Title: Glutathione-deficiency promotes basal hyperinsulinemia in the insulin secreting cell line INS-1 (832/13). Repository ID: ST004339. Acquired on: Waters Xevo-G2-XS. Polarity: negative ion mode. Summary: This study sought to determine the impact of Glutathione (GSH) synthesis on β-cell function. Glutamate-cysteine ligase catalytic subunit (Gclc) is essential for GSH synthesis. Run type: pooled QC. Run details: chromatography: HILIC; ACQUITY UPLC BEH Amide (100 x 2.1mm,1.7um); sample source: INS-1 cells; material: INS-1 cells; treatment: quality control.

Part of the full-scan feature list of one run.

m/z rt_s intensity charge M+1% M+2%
799.557 123 3.4e4 - - -
823.568 123 1.8e4 - - -
849.574 123 1.5e4 - - -
535.302 123 9.4e3 1 27 -
875.581 123 6.3e3 - - -
797.575 123 6.0e3 - - -
874.578 123 5.5e3 - - -
534.290 124 6.3e3 - - -
704.460 124 6.1e3 - - -
531.272 124 4.2e4 1 24 -
646.452 124 6.5e3 - - -
283.266 124 4.8e4 - - -
203.030 124 7.1e3 - - -
874.566 124 5.7e3 - - -
265.146 125 6.1e3 - - -
782.552 126 8.2e3 - - -
897.609 126 6.1e3 - - -
265.149 126 6.0e3 - - -
173.117 126 5.4e3 - - -
213.077 126 6.0e4 - - -
383.310 126 5.8e3 - - -
511.299 127 3.2e4 1 22 -
228.159 127 1.6e4 - - -
214.071 127 2.3e4 - - -
509.517 127 6.2e3 - - -
900.595 127 6.1e3 - - -
810.571 127 5.8e3 - - -
719.462 127 5.2e3 - - -
242.174 128 7.2e4 1 12 -
227.090 128 1.9e4 - - -
232.925 128 1.6e4 - - -
256.958 128 8.3e3 - - -
662.476 128 8.0e3 1 41 -
920.632 128 7.5e3 - - -
897.618 128 6.3e3 - - -
761.495 128 5.4e3 - - -
737.509 128 9.1e3 - - -
266.107 128 8.5e3 - - -
505.255 129 1.3e4 1 30 -
782.550 129 8.3e3 - - -
755.488 129 6.5e3 - - -
926.604 129 6.8e3 - - -
507.271 130 7.2e4 1 22 -
732.506 130 5.5e3 - - -
824.549 130 1.5e4 1 58 -
266.104 130 8.7e3 - - -
926.600 130 7.9e3 - - -
759.571 130 7.5e3 - - -
912.575 130 5.5e3 1 64 -
391.284 130 2.0e4 1 26 -
782.559 130 9.9e3 - - -
727.521 130 6.7e3 - - -
158.060 131 1.0e4 - - -
495.270 131 7.2e3 1 35 -
898.579 131 6.8e3 1 54 -
916.605 131 9.2e3 1 52 -
236.989 131 6.7e3 - - -
369.300 131 6.6e3 1 34 -
901.593 131 5.3e3 - - -
848.591 131 1.5e4 - - -
900.579 131 9.2e3 - - -
914.592 131 7.4e3 1 55 -
824.577 131 2.7e4 1 50 -
918.619 131 2.6e4 1 59 -
904.607 131 2.5e4 1 48 -
920.632 131 2.5e4 1 45 42
906.622 131 2.5e4 1 43 -
810.564 131 1.6e4 1 59 -
834.585 131 1.1e4 - - -
836.575 131 8.6e3 - - -
799.545 131 6.4e3 - - -
761.507 132 8.8e3 - - -
873.586 132 8.4e3 - - -
952.620 132 6.8e3 1 63 94
483.271 132 7.4e4 1 22 5
877.579 132 4.6e4 - - -
888.578 132 1.7e4 1 49 -
874.562 132 1.4e4 1 73 -
815.549 132 1.3e4 - - -
930.619 132 8.8e3 1 61 -
880.607 132 8.4e4 1 37 27
481.256 132 6.1e4 1 21 -
948.595 132 6.9e3 1 67 -
479.239 132 6.8e3 - - -
929.611 132 6.4e3 - - -
759.515 132 6.0e3 - - -
807.573 133 2.2e4 - - -
792.839 133 1.6e4 - - -
808.582 133 2.9e4 - - -
866.888 133 1.5e4 - - -
735.505 133 9.5e3 - - -
950.613 133 6.5e3 1 56 -
868.903 133 5.9e3 - - -
748.804 133 2.9e4 1 8 -
862.560 133 2.0e4 1 45 -
719.467 134 1.9e4 - - -
746.788 134 1.8e4 - - -
848.552 134 1.8e4 - - -
733.492 134 5.3e3 - - -
856.602 134 6.2e4 1 32 -
736.516 134 2.5e4 1 47 -
734.507 134 1.3e4 - - -
721.483 134 8.7e4 - - -
780.554 134 7.2e4 1 40 -
840.868 134 3.8e4 - - -
826.855 134 1.6e4 - - -
922.580 134 1.1e4 1 52 -
147.065 134 1.0e4 - - -
303.233 134 9.7e3 1 19 -
733.500 134 5.3e3 - - -
695.464 135 3.8e4 1 43 -
722.781 135 2.9e4 - - -
823.567 135 2.3e4 - - -
709.479 135 8.2e3 - - -
837.543 135 6.0e3 - - -
824.551 135 6.7e4 1 50 -
720.491 135 6.5e4 - - -
752.540 135 4.2e4 - - -
872.624 135 2.1e4 1 39 -
858.617 135 1.5e4 1 38 -
836.548 135 1.3e4 1 48 -
782.566 135 2.2e4 1 38 -
708.487 135 5.5e3 - - -
725.511 136 5.6e4 - - -
812.544 136 4.6e4 1 43 -
784.584 136 2.9e4 1 40 -
788.809 136 1.8e4 - - -
753.530 136 1.5e4 - - -
770.849 136 1.3e4 - - -
844.898 136 9.4e3 - - -
711.498 136 5.9e3 - - -
786.510 136 8.3e4 1 38 -
726.516 136 4.4e4 1 39 -
754.537 136 3.2e4 1 38 -
693.448 136 6.5e3 - - -
847.602 136 2.9e4 - - -
798.527 136 2.3e4 - - -
800.545 136 6.5e4 - - -
756.552 136 6.5e4 1 39 -
766.818 136 6.2e4 1 7 -
764.801 136 4.4e4 1 6 -
752.525 136 3.6e4 - - -
767.039 136 9.3e3 - - -
834.528 136 8.8e3 1 49 -
697.480 137 4.9e4 - - -
698.489 137 3.8e4 - - -
742.814 137 2.1e4 - - -
816.864 137 1.7e4 - - -
898.579 137 7.8e3 1 49 -
455.238 137 5.2e3 - - -
699.496 137 8.4e4 - - -
821.575 137 3.7e4 1 44 -
762.786 137 3.4e4 - - -
445.268 137 6.7e3 1 32 -
758.568 137 5.5e4 1 33 -
728.523 137 5.4e4 1 37 -
744.830 137 3.3e4 1 6 -
818.878 137 2.9e4 - - -
200.128 137 2.1e4 1 12 -
281.247 137 1.5e4 1 23 -
732.492 137 1.1e4 - - -
341.268 137 1.0e4 1 24 -
236.989 137 5.7e3 - - -
669.447 138 1.3e4 1 61 -
804.865 138 1.2e4 - - -
755.482 138 9.9e3 - - -
685.477 138 9.6e3 - - -
673.477 138 4.3e4 - - -
738.781 138 1.3e4 - - -
419.255 138 9.6e3 1 24 -
313.237 138 9.5e3 1 28 -
480.306 138 8.4e3 - - -
900.591 138 8.2e3 - - -
886.569 138 6.3e3 1 52 -
790.840 138 5.8e4 1 4 -
716.791 138 4.5e4 1 9 -
773.539 138 2.7e4 - - -
776.826 138 2.5e4 - - -
717.011 138 9.2e3 - - -
791.071 138 8.4e3 - - -
901.611 138 5.9e3 - - -
253.217 138 5.4e3 - - -
700.496 139 6.7e4 1 33 -
734.477 139 1.8e4 1 42 -
872.564 139 1.5e4 1 50 -
704.462 139 1.2e4 1 52 -
256.233 139 9.4e3 - - -
659.466 139 8.5e3 - - -
284.267 139 7.0e3 - - -
307.110 139 5.2e3 - - -
645.449 139 4.9e4 1 31 9
727.452 139 1.5e4 - - -
659.460 139 9.6e3 - - -
556.302 139 7.8e3 - - -
894.625 139 5.4e3 - - -
702.506 139 4.8e4 1 35 -
710.477 139 1.4e4 1 55 -
265.049 139 1.1e4 - - -
667.430 139 7.4e3 1 49 -
170.081 139 6.8e3 - - -
552.270 140 2.0e4 1 34 -
643.433 140 1.7e4 1 52 -
850.559 140 8.1e3 - - -
704.519 140 1.4e4 1 37 -
617.414 140 8.0e3 1 43 -
781.510 140 5.9e3 - - -
894.613 140 5.5e3 - - -
690.504 141 9.1e4 1 30 8
712.490 141 3.2e4 1 41 -
674.478 141 1.5e4 1 29 -
529.273 141 1.1e4 - - -
554.285 141 8.9e3 1 42 -
660.460 141 6.5e3 - - -
429.330 141 6.4e3 1 28 -
619.433 141 5.9e3 1 36 -
658.419 141 5.8e3 - - -
782.505 141 5.3e3 1 63 -
721.479 141 1.1e4 - - -
617.420 141 7.5e3 - - -
556.296 141 7.4e3 - - -
686.475 142 2.6e4 1 41 -
676.489 142 8.8e3 1 38 -
530.285 142 6.6e3 - - -
736.506 142 3.6e4 1 39 -
662.474 142 2.7e4 - - -
870.600 142 6.3e3 - - -
901.543 143 6.0e3 - - -
796.574 144 6.4e3 - - -
902.549 144 6.2e3 - - -
878.564 144 5.7e3 - - -
929.572 144 6.4e3 1 58 -
154.946 144 5.3e4 - - -
126.001 144 3.4e4 - - -
169.990 145 1.1e4 1 13 -
178.982 145 7.5e3 - - -
251.994 145 6.6e3 - - -
191.972 145 6.2e3 - - -
202.986 145 5.9e3 - - -
528.271 145 4.3e4 - - -
232.925 145 2.6e4 - - -
196.992 145 2.6e4 - - -
724.503 145 5.4e3 - - -
201.024 145 3.1e4 - - -
217.001 145 1.9e4 - - -
119.015 145 1.6e4 - - -
141.015 145 1.2e4 - - -
232.922 146 2.7e4 - - -
76.969 146 2.3e4 - - -
256.958 146 1.3e4 - - -
254.905 146 6.9e3 - - -
94.979 146 6.9e4 - - -
172.956 146 5.0e4 - - -
236.989 146 1.4e4 - - -
214.913 146 7.4e3 1 14 -
212.339 146 6.7e3 - - -
329.189 147 9.7e3 1 21 14
176.974 147 5.5e3 - - -
401.300 147 2.2e4 - - -
176.976 147 5.7e3 - - -
194.048 148 7.2e3 - - -
281.247 148 6.8e3 - - -
387.284 148 9.5e3 1 23 -
187.008 148 8.2e3 - - -
236.989 148 1.5e4 - - -
217.001 150 1.9e4 1 8 -
236.993 150 1.4e4 - - -
202.026 150 6.3e3 - - -
107.035 151 2.7e4 1 6 -
134.314 151 2.6e4 - - -
156.027 151 6.2e3 - - -
325.062 151 7.7e3 1 17 -
92.024 151 5.2e3 - - -
252.091 152 2.7e4 - - -
325.065 152 7.8e3 - - -
243.061 152 7.4e4 1 9 -
209.044 152 1.3e4 - - -
555.273 152 7.0e3 - - -
723.499 152 5.8e3 - - -
284.267 152 5.2e3 - - -
251.088 152 1.2e4 - - -
111.018 152 7.8e3 - - -
773.579 153 1.2e4 - - -
232.922 154 2.1e4 - - -
642.484 154 1.6e4 1 42 -
232.925 154 2.1e4 - - -
616.470 154 1.4e4 1 32 11
640.470 154 1.3e4 1 45 -
699.537 154 8.4e3 - - -
759.566 154 4.9e4 1 39 -
614.454 154 3.1e4 1 35 -
761.580 154 2.2e4 - - -
747.563 154 2.0e4 - - -
746.552 154 1.6e4 - - -
787.595 154 1.4e4 - - -
566.380 154 7.4e3 - - -
552.364 154 5.4e3 - - -
214.913 154 5.3e3 - - -
279.036 155 2.9e4 1 10 32
255.088 155 5.6e3 - - -
733.547 155 5.5e3 1 41 -
287.066 155 5.2e3 - - -
137.985 155 2.0e4 - - -
509.286 155 1.4e4 1 28 -
288.070 155 1.1e4 - - -
139.062 155 7.5e3 - - -
249.077 155 5.4e3 - - -
248.079 156 2.8e4 2 28 -
248.973 156 1.4e4 - - -
405.287 156 5.4e3 - - -
713.560 156 4.3e4 1 35 14
763.549 156 2.8e4 - - -
764.538 156 1.6e4 - - -
749.532 156 5.8e3 - - -
911.398 156 5.4e3 1 40 66
845.563 156 5.3e3 - - -
766.529 156 3.9e4 - - -
765.545 156 1.5e4 - - -
268.799 156 7.4e3 - - -
550.303 156 6.0e3 - - -
227.090 157 2.8e4 - - -
542.336 157 2.0e4 1 29 31
820.562 157 1.8e4 1 49 48
418.307 157 8.2e3 1 27 -
853.439 157 6.7e3 1 48 58
492.346 157 6.9e4 1 25 4
794.549 157 4.0e4 1 40 32
307.111 157 9.1e3 1 22 -
468.300 157 7.3e3 1 31 -
497.165 157 3.4e4 1 23 12
709.503 157 2.7e4 1 37 -
490.328 157 1.5e4 1 25 -
936.594 157 1.3e4 1 51 -
816.534 157 1.2e4 1 47 83
540.321 157 9.3e3 1 30 -
822.573 157 8.2e3 - - -
842.544 157 7.9e3 - - -
144.869 157 6.5e3 - - -
178.841 157 6.0e3 - - -
659.512 158 3.4e4 1 36 8
673.527 158 1.2e4 1 40 -
657.496 158 9.2e3 1 37 -
597.288 158 8.8e3 1 30 42
842.550 158 7.9e3 - - -
519.149 158 7.1e3 1 33 -
119.042 158 5.9e3 - - -
934.581 158 1.5e4 1 57 -
723.514 158 1.2e4 1 43 32
146.865 158 6.5e3 - - -
707.491 158 6.5e3 - - -
139.043 158 5.3e3 - - -
140.046 158 1.3e4 - - -
768.521 158 9.9e3 - - -
711.505 158 9.5e3 1 39 -
159.844 158 6.1e3 - - -
161.840 158 6.0e3 - - -
309.089 159 8.8e3 - - -
277.155 159 7.7e3 1 21 -
557.289 159 7.1e3 - - -
313.238 159 1.5e4 1 19 -
411.319 159 5.8e3 - - -
553.262 159 5.4e3 - - -
166.017 159 1.7e4 - - -
478.328 159 8.5e3 1 27 -
314.095 159 8.9e4 1 3 -
541.170 159 1.2e4 1 34 -
409.306 159 9.2e3 1 34 -
555.271 160 6.5e4 - - -
313.094 160 5.0e4 - - -
310.092 160 3.8e4 - - -
551.206 160 1.1e4 - - -
550.205 160 8.5e3 - - -
540.176 160 6.7e3 - - -
406.039 160 1.8e4 1 25 33
249.122 160 8.1e3 - - -
415.073 160 7.9e3 - - -
414.068 160 7.7e3 - - -
935.592 160 7.2e3 - - -
642.422 160 5.6e3 1 44 40
416.070 160 8.9e3 - - -
531.272 161 2.3e4 1 27 -
498.288 161 3.8e4 1 26 21
514.305 161 2.4e4 1 25 35
377.258 161 4.0e4 1 21 30
950.576 161 4.0e4 1 49 -
580.305 161 1.7e4 1 28 -
533.285 161 1.0e4 - - -
252.940 161 7.2e3 - - -
581.305 161 5.2e3 - - -
952.591 162 4.1e4 1 48 -
641.314 162 1.7e4 1 30 40
342.077 162 5.4e3 - - -
955.610 162 6.3e3 - - -
259.921 162 5.8e3 - - -
948.562 163 6.1e3 - - -
929.596 163 2.9e4 - - -
954.605 163 1.4e4 1 42 23
383.288 163 9.3e3 - - -
242.962 163 7.6e3 - - -
281.247 163 6.9e3 - - -
926.576 163 7.2e4 1 45 -
